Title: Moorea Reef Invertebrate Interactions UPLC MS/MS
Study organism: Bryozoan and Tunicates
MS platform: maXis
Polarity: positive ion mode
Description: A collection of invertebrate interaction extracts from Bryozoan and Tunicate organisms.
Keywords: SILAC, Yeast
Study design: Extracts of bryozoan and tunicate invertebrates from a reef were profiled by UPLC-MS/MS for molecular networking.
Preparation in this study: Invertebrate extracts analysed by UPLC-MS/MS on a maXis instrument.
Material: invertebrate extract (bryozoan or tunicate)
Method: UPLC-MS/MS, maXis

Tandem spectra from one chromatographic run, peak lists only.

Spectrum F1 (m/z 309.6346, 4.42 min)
STRONG (> 25 %) | 79.872, 106.068, 179.014, 190.005, 201.000, 213.934, 232.927, 242.256, 248.960, 251.115, 260.977, 262.132, 262.912, 269.921, 271.947, 273.073, 276.894, 284.947, 286.934, 292.044, 294.237, 294.920

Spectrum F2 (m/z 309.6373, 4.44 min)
STRONG (> 25 %) | 115.039, 131.085, 175.110, 187.029, 205.090, 212.911, 223.930, 227.117, 230.928, 242.897, 244.138, 248.123, 248.897, 252.965, 253.889, 256.116, 256.919, 257.940, 258.894, 262.908, 276.905, 294.913

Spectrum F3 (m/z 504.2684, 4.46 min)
STRONG (> 25 %) | 102.058, 139.044, 154.123, 220.940, 222.118, 225.135, 242.160, 253.129, 261.115, 282.146, 296.263, 316.856, 334.231, 359.244, 368.883, 406.877, 411.859, 425.242, 429.279, 443.170, 462.854, 469.360

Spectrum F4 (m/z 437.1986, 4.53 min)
STRONG (> 25 %) | 135.084, 152.000, 197.103, 198.000, 211.170, 220.131, 248.073, 262.138, 267.166, 271.092, 300.221, 300.876, 303.123, 311.905, 312.907, 314.869, 320.876, 343.652, 350.873, 356.844, 361.873, 392.846

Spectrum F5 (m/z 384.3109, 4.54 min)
STRONG (> 25 %) | 103.037, 108.093, 125.877, 179.189, 197.992, 203.217, 222.893, 236.957, 244.132, 259.014, 283.156, 287.116, 295.152, 321.953, 328.871, 331.210, 333.213, 338.927, 342.672, 348.990, 359.252, 380.247

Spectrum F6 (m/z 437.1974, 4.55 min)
STRONG (> 25 %) | 220.934, 266.079, 303.123, 321.822, 337.398, 346.138, 364.926, 437.192
MEDIUM (5–25 %) | 119.085, 150.062, 159.117, 166.902, 169.093, 248.945, 251.077, 254.223, 284.044, 292.102, 304.138, 326.135, 348.856, 358.051

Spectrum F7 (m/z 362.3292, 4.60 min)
STRONG (> 25 %) | 256.260, 300.287, 362.327
MEDIUM (5–25 %) | 86.078, 132.101, 135.943, 146.119, 147.121, 156.934, 157.101, 170.963, 189.110, 212.232, 214.120, 230.931, 243.096, 246.057, 250.944, 300.340, 301.292, 324.002, 336.935

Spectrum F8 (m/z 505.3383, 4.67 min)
STRONG (> 25 %) | 505.333
MEDIUM (5–25 %) | 254.226, 262.925, 275.950, 357.381, 388.878, 389.306, 483.224, 486.247
WEAK (≤ 5 %) | 159.117, 257.164, 274.080, 340.284, 347.079, 359.052, 377.193, 396.073, 403.490, 404.134, 422.261, 425.833, 428.857

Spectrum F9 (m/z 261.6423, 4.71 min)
STRONG (> 25 %) | 73.997, 92.057, 105.075, 131.005, 132.006, 135.054, 177.066, 180.082, 197.109, 205.141, 206.111, 213.143, 216.092, 216.124, 222.133, 231.142, 234.950, 244.130, 245.131, 245.190

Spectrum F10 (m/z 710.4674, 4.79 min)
STRONG (> 25 %) | 437.190, 438.197
MEDIUM (5–25 %) | 151.111, 184.076, 227.018, 296.246, 335.964, 349.384, 426.141, 437.108, 437.255, 437.723, 437.769, 439.198, 490.835, 520.167, 528.255, 543.008, 549.796, 572.742, 647.708, 668.392

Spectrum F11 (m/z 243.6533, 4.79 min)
STRONG (> 25 %) | 76.878, 102.059, 103.857, 107.090, 109.096, 135.054, 141.048, 165.090, 169.142, 178.038, 183.072, 184.087, 185.037, 194.914, 205.107, 210.218, 230.103, 230.931, 237.098
MEDIUM (5–25 %) | 141.081, 173.129, 195.159

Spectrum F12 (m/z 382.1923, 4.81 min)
STRONG (> 25 %) | 96.089, 110.070, 121.075, 133.094, 140.951, 183.087, 190.052, 207.166, 210.013, 211.003, 219.082, 222.175, 242.959, 243.033, 273.248, 282.204, 292.895, 312.077, 314.129, 316.297, 324.374, 331.201

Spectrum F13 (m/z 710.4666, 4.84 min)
STRONG (> 25 %) | 437.191, 438.197
MEDIUM (5–25 %) | 165.083, 175.113, 216.897, 262.938, 266.150, 291.029, 347.101, 379.131, 383.936, 406.123, 436.048, 437.473, 437.927, 439.204, 477.256, 548.583, 585.286, 589.132, 616.956, 617.183

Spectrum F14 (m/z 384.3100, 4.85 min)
STRONG (> 25 %) | 384.305
MEDIUM (5–25 %) | 69.064, 152.950, 188.995, 196.074, 200.978, 201.085, 211.112, 218.896, 235.060, 240.100, 243.114, 256.973, 260.168, 271.183, 271.259, 298.356, 310.344, 313.215, 351.368, 356.798, 370.858

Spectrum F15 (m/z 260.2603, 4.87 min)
STRONG (> 25 %) | 107.956, 108.994, 118.976, 123.037, 125.057, 133.108, 142.018, 142.991, 143.994, 148.061, 169.052, 189.053, 198.920, 210.007, 213.957, 216.940, 218.944, 219.933, 230.988, 232.933, 247.916, 254.956

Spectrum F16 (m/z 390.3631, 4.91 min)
STRONG (> 25 %) | 104.143, 116.069, 141.071, 146.116, 159.089, 226.955, 265.064, 279.993, 284.296, 294.903, 302.304, 326.908, 327.217, 328.318, 329.324, 361.378
MEDIUM (5–25 %) | 256.264, 287.140, 303.303, 336.872, 372.871, 375.156

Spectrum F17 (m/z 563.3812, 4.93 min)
STRONG (> 25 %) | 563.374
MEDIUM (5–25 %) | 159.089, 184.081, 200.074, 289.132, 318.899, 397.361, 424.172, 427.324, 428.839, 441.259, 465.352, 480.037, 480.495, 524.290
WEAK (≤ 5 %) | 314.340, 340.276, 448.836, 448.909, 456.088, 464.345, 535.249

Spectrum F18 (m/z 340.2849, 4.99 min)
STRONG (> 25 %) | 240.232, 340.282
MEDIUM (5–25 %) | 113.988, 119.085, 124.988, 149.055, 154.134, 155.007, 183.125, 198.777, 199.166, 207.089, 212.937, 242.947, 259.108, 260.913, 271.161, 276.870, 282.909, 287.201, 296.240, 310.215

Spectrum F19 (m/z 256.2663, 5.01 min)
STRONG (> 25 %) | 84.104, 104.070, 107.082, 142.839, 142.980, 143.010, 144.958, 149.019, 160.052, 169.052, 185.011, 197.998, 200.928, 202.212, 202.931, 212.914, 214.989, 216.936, 234.951, 235.948, 254.258, 256.262

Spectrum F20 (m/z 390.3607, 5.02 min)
STRONG (> 25 %) | 284.295, 328.319, 390.360
MEDIUM (5–25 %) | 98.976, 132.104, 146.119, 176.981, 214.921, 224.991, 235.042, 246.141, 246.959, 251.118, 255.865, 285.293, 330.323, 331.211, 334.147, 335.873, 339.898, 347.146, 384.877

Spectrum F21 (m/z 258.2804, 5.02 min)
STRONG (> 25 %) | 93.110, 95.083, 103.038, 103.056, 134.944, 140.960, 146.028, 156.971, 164.955, 190.063, 195.860, 198.923, 199.990, 201.084, 202.215, 216.935, 217.926, 219.179, 236.899, 236.941, 252.947, 252.978

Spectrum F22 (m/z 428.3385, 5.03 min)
STRONG (> 25 %) | 133.066, 238.076, 241.192, 265.006, 337.033, 342.176, 347.038, 384.685, 428.333
MEDIUM (5–25 %) | 158.959, 225.188, 241.928, 250.195, 252.270, 253.171, 314.284, 317.171, 321.137, 328.882, 337.921, 409.417, 409.674

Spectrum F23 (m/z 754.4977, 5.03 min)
STRONG (> 25 %) | 340.279, 437.189
MEDIUM (5–25 %) | 125.002, 148.131, 184.076, 264.773, 286.759, 341.285, 361.155, 361.276, 420.159, 437.253, 438.211, 439.193, 492.988, 520.766, 531.886, 539.768, 543.258, 554.792, 606.713, 608.027

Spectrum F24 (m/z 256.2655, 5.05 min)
STRONG (> 25 %) | 51.025, 107.049, 108.087, 136.988, 141.050, 145.058, 158.929, 183.127, 188.018, 192.075, 193.044, 199.928, 202.059, 202.216, 211.974, 213.922, 221.920, 228.916, 231.929, 234.949, 235.944, 254.249

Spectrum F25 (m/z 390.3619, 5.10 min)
STRONG (> 25 %) | 284.296, 328.320, 329.320, 390.357
MEDIUM (5–25 %) | 98.023, 102.093, 106.031, 132.105, 136.074, 146.127, 147.046, 148.923, 149.021, 166.122, 208.928, 238.899, 240.263, 304.145, 311.136, 336.898, 345.073, 354.893

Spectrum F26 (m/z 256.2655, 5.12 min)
STRONG (> 25 %) | 234.949, 236.948, 240.266, 256.263
MEDIUM (5–25 %) | 90.060, 105.026, 111.116, 118.084, 119.087, 135.082, 149.147, 174.984, 198.919, 200.198, 214.097, 214.918, 216.934, 217.199, 228.237, 235.936, 250.945, 254.286

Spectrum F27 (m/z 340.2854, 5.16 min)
STRONG (> 25 %) | 340.281
MEDIUM (5–25 %) | 109.989, 114.090, 115.069, 119.085, 134.950, 149.070, 174.054, 180.828, 192.868, 210.916, 230.255, 252.926, 253.937, 260.852, 260.907, 265.074, 271.931, 291.043, 303.764, 320.870, 328.060

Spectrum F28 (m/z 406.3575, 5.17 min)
STRONG (> 25 %) | 300.289, 301.294, 344.313
MEDIUM (5–25 %) | 92.107, 132.103, 137.054, 142.937, 198.917, 209.976, 212.248, 224.020, 224.927, 247.976, 256.256, 265.103, 283.093, 289.921, 302.296, 342.202, 345.314, 359.366, 363.055

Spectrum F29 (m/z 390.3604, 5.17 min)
STRONG (> 25 %) | 146.121, 284.293, 328.321, 329.325
MEDIUM (5–25 %) | 124.081, 126.134, 132.102, 147.114, 149.021, 160.074, 188.116, 214.889, 285.299, 290.226, 294.705, 300.297, 320.906, 328.886, 342.883, 353.194, 363.127, 374.113

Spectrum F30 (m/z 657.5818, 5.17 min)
STRONG (> 25 %) | 340.282, 350.035
MEDIUM (5–25 %) | 89.883, 135.121, 173.118, 175.136, 243.164, 282.172, 311.235, 316.156, 341.279, 427.288, 468.830, 480.347, 518.853, 534.206, 549.563, 561.281, 599.339, 623.009, 623.083, 641.331

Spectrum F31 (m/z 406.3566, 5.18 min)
STRONG (> 25 %) | 300.289, 344.314, 406.353
MEDIUM (5–25 %) | 100.111, 132.100, 143.994, 146.119, 176.125, 190.154, 193.061, 212.235, 220.169, 220.860, 233.936, 239.259, 256.261, 259.280, 301.293, 316.842, 342.691, 345.317, 346.322

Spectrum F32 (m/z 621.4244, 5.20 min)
STRONG (> 25 %) | 621.418
MEDIUM (5–25 %) | 98.982, 114.935, 119.098, 173.087, 175.131, 269.216, 285.212, 302.320, 359.259, 361.265, 376.066, 414.909, 428.312, 445.447, 455.235, 460.414, 460.845, 519.424, 542.897, 546.787, 554.085

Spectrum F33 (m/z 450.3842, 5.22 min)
STRONG (> 25 %) | 344.316, 345.317, 450.380
MEDIUM (5–25 %) | 91.058, 114.094, 154.942, 176.124, 205.122, 213.091, 224.011, 238.251, 275.881, 300.289, 300.838, 301.292, 350.999, 351.048, 355.129, 397.290, 402.133, 415.829, 444.071

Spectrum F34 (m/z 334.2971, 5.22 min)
STRONG (> 25 %) | 80.892, 124.997, 131.005, 162.121, 165.077, 167.105, 169.021, 181.988, 211.998, 230.964, 231.896, 231.920, 242.246, 270.271, 276.911, 278.988, 286.894, 287.268, 294.895, 294.925, 295.084, 334.300

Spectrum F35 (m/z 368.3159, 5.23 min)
STRONG (> 25 %) | 190.030, 209.132, 227.144, 273.942, 285.874, 352.321, 354.810, 368.312
MEDIUM (5–25 %) | 102.093, 118.091, 124.995, 128.984, 133.108, 161.100, 194.052, 210.902, 212.984, 214.883, 261.138, 302.879, 337.088, 359.245

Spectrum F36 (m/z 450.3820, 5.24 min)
STRONG (> 25 %) | 277.009, 300.289, 332.230, 344.315, 345.318, 361.900, 388.346, 450.377
MEDIUM (5–25 %) | 93.071, 181.982, 190.143, 197.997, 212.244, 219.167, 249.953, 301.290, 319.854, 344.390, 346.845, 352.805, 370.881, 441.113

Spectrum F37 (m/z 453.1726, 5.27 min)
STRONG (> 25 %) | 114.088, 124.034, 142.939, 144.073, 155.063, 161.140, 212.241, 216.141, 282.273, 293.201, 300.291, 301.291, 321.176, 334.158, 345.306, 345.332, 373.201, 388.333, 389.365, 392.810, 450.376, 451.382

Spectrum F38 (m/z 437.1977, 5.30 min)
STRONG (> 25 %) | 437.193
MEDIUM (5–25 %) | 91.922, 111.108, 130.064, 135.051, 139.049, 153.024, 165.008, 212.911, 235.020, 280.907, 294.111, 303.116, 323.082, 325.290, 328.322, 329.323, 372.345, 373.349, 406.184, 418.209, 422.916

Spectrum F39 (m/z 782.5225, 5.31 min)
STRONG (> 25 %) | 184.075, 368.313, 369.320
MEDIUM (5–25 %) | 150.018, 207.993, 254.105, 326.186, 331.187, 351.435, 367.991, 415.212, 436.937, 437.186, 438.191, 462.414, 590.779, 599.518, 636.193, 637.764, 660.910, 697.524, 740.121

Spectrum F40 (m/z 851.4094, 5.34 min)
STRONG (> 25 %) | 437.195, 438.194
MEDIUM (5–25 %) | 197.103, 223.094, 269.140, 437.249, 437.319, 439.192, 442.295, 558.344, 583.742, 651.682, 686.228, 704.675, 714.609, 724.217, 742.763, 770.671, 782.611, 807.985, 814.755, 832.134

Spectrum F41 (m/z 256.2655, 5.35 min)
STRONG (> 25 %) | 197.997, 256.264
MEDIUM (5–25 %) | 98.973, 107.085, 110.995, 114.037, 116.985, 119.089, 131.082, 135.081, 140.053, 140.986, 143.944, 149.906, 168.977, 171.135, 198.916, 202.988, 212.918, 219.176, 234.936, 247.078

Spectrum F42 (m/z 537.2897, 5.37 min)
STRONG (> 25 %) | 118.052, 120.953, 175.149, 185.073, 323.272, 324.285, 336.150, 340.280, 381.221, 383.345, 395.733, 405.300, 422.324, 423.307, 424.828, 439.323, 439.367, 441.337, 457.342, 459.386, 464.276, 477.363

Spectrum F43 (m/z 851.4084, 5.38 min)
STRONG (> 25 %) | 437.192
MEDIUM (5–25 %) | 158.100, 184.078, 243.933, 292.895, 338.235, 413.390, 437.239, 437.274, 438.196, 454.869, 468.834, 483.184, 564.121, 575.000, 635.005, 665.258, 739.991, 743.773, 768.785, 770.225, 808.025

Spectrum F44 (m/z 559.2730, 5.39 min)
STRONG (> 25 %) | 68.934, 109.113, 131.007, 142.936, 191.907, 206.008, 228.940, 231.145, 261.103, 274.880, 335.093, 341.091, 380.367, 383.722, 403.838, 416.271, 422.225, 442.484, 503.295, 514.359, 517.806, 539.232

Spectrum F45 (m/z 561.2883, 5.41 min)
STRONG (> 25 %) | 142.934, 189.170, 196.113, 261.125, 263.125, 271.728, 274.877, 277.174, 308.025, 310.873, 324.279, 364.177, 394.768, 407.258, 413.823, 418.827, 433.174, 439.264, 444.159, 497.813, 518.291, 559.265

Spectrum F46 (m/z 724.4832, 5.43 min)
STRONG (> 25 %) | 437.190, 438.194
MEDIUM (5–25 %) | 151.865, 257.222, 310.268, 322.246, 591.781
WEAK (≤ 5 %) | 184.076, 290.249, 309.266, 320.125, 324.278, 325.863, 351.342, 358.906, 412.299, 425.505, 439.205, 492.330, 493.827, 517.372, 611.219

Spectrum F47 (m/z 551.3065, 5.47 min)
STRONG (> 25 %) | 147.116, 150.980, 206.111, 224.145, 231.164, 243.216, 264.964, 288.925, 299.235, 338.296, 377.340, 395.325, 435.320, 435.815, 437.194, 438.206, 449.832, 453.329, 454.335, 456.352, 456.866, 471.354

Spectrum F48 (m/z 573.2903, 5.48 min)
STRONG (> 25 %) | 142.935, 160.037, 295.245, 540.295, 573.287
MEDIUM (5–25 %) | 104.114, 157.096, 171.122, 230.094, 239.093, 255.232, 256.863, 295.946, 312.921, 324.281, 325.877, 340.140, 411.843, 415.135, 427.164, 490.817, 553.271

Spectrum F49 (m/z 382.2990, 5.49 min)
STRONG (> 25 %) | 111.118, 132.086, 136.073, 144.107, 146.095, 149.138, 165.051, 167.105, 171.054, 189.959, 217.158, 228.956, 249.234, 260.894, 276.274, 285.182, 291.280, 296.290, 326.865, 335.003, 340.907, 359.230

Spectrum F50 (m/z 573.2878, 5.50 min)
STRONG (> 25 %) | 142.058, 142.942, 233.070, 344.136, 379.077, 437.190, 573.282
MEDIUM (5–25 %) | 104.104, 121.103, 123.112, 158.112, 256.862, 277.178, 381.808, 409.232, 418.140, 465.057, 483.272, 535.158, 539.699, 542.378, 554.263

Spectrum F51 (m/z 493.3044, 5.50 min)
STRONG (> 25 %) | 104.110, 119.087, 123.121, 141.043, 178.142, 181.034, 184.068, 199.158, 200.197, 211.209, 225.128, 259.197, 314.112, 330.294, 371.276, 376.209, 403.167, 431.212, 437.994, 476.276, 482.079, 491.258

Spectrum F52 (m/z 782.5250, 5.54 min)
STRONG (> 25 %) | 368.311
MEDIUM (5–25 %) | 184.072, 268.257, 345.376, 368.887, 369.314, 370.316, 437.189, 438.202, 616.140, 722.179
WEAK (≤ 5 %) | 98.028, 158.971, 163.103, 309.122, 329.159, 341.223, 352.050, 366.157, 439.211, 453.259, 618.794

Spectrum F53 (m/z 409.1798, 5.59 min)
STRONG (> 25 %) | 124.986, 129.987, 164.942, 205.028, 235.096, 243.052, 265.194, 284.111, 285.034, 292.910, 295.306, 299.109, 306.307, 323.249, 334.849, 349.321, 356.157, 357.904, 363.108, 374.798, 374.979, 404.866

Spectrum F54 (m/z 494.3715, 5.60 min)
STRONG (> 25 %) | 184.071, 475.291
MEDIUM (5–25 %) | 104.102, 109.102, 121.101, 133.103, 147.117, 155.066, 226.051, 255.206, 259.139, 271.201, 271.221, 272.208, 297.294, 314.300, 332.317, 393.367, 428.806, 437.194, 470.282, 476.293

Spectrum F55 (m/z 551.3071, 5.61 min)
STRONG (> 25 %) | 163.112, 299.247, 417.305, 435.327, 453.332, 454.341, 472.348
MEDIUM (5–25 %) | 109.015, 132.077, 135.088, 161.138, 194.190, 201.139, 282.090, 291.049, 313.213, 344.088, 395.333, 436.322, 463.197, 471.341, 549.201

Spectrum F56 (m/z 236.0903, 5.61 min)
STRONG (> 25 %) | 76.019, 98.976, 107.049, 107.085, 119.089, 129.005, 130.998, 135.073, 136.970, 137.996, 141.048, 141.064, 152.960, 161.094, 168.889, 179.120, 184.068, 196.949, 200.923, 201.943, 205.159, 211.940

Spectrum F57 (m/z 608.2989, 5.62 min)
STRONG (> 25 %) | 585.274, 586.281
MEDIUM (5–25 %) | 104.106, 123.110, 316.195, 367.244, 394.855, 395.322, 437.196, 438.219, 439.202, 479.201, 503.185, 540.092, 567.258, 567.438, 569.272, 586.384, 587.279, 602.747, 603.282, 604.293

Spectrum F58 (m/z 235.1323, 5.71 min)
STRONG (> 25 %) | 87.019, 103.054, 118.920, 130.996, 131.053, 133.101, 134.957, 135.978, 138.026, 139.033, 140.001, 145.056, 153.046, 156.979, 161.092, 163.067, 168.929, 183.933, 198.926, 200.932, 216.943, 218.925

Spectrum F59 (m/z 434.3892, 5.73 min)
STRONG (> 25 %) | 328.319, 372.346
MEDIUM (5–25 %) | 132.100, 266.281, 329.324, 373.351
WEAK (≤ 5 %) | 69.021, 107.088, 114.090, 119.083, 128.073, 218.137, 240.270, 284.294, 298.689, 313.862, 362.911, 372.405, 374.344, 374.378, 385.017, 416.376

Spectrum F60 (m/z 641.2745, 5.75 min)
STRONG (> 25 %) | 176.991, 283.016, 399.252, 461.203, 463.218, 479.211, 641.268
MEDIUM (5–25 %) | 95.087, 173.139, 185.125, 203.049, 238.033, 240.026, 284.016, 338.857, 400.262, 431.354, 440.198, 446.795, 479.288, 607.124, 623.265

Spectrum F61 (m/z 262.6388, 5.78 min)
STRONG (> 25 %) | 107.048, 130.996, 137.081, 145.104, 149.064, 154.937, 169.075, 172.976, 184.073, 187.042, 190.008, 195.954, 200.921, 200.950, 209.074, 219.014, 222.053, 222.180, 244.932, 254.029, 259.065, 261.128

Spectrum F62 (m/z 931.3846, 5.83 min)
STRONG (> 25 %) | 517.172, 518.174
MEDIUM (5–25 %) | 104.111, 172.885, 235.811, 364.303, 417.205, 438.211, 440.362, 445.397, 461.051, 515.659, 516.313, 516.489, 520.333, 541.994, 559.233, 659.143, 685.125, 738.386, 812.085, 916.506

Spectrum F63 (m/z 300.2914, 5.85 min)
STRONG (> 25 %) | 95.083, 121.014, 136.931, 184.071, 191.921, 194.905, 200.967, 220.931, 258.278, 282.279, 282.311
MEDIUM (5–25 %) | 118.870, 152.003, 163.009, 180.026, 201.060, 209.049, 212.917, 241.266, 266.982, 268.948, 277.058
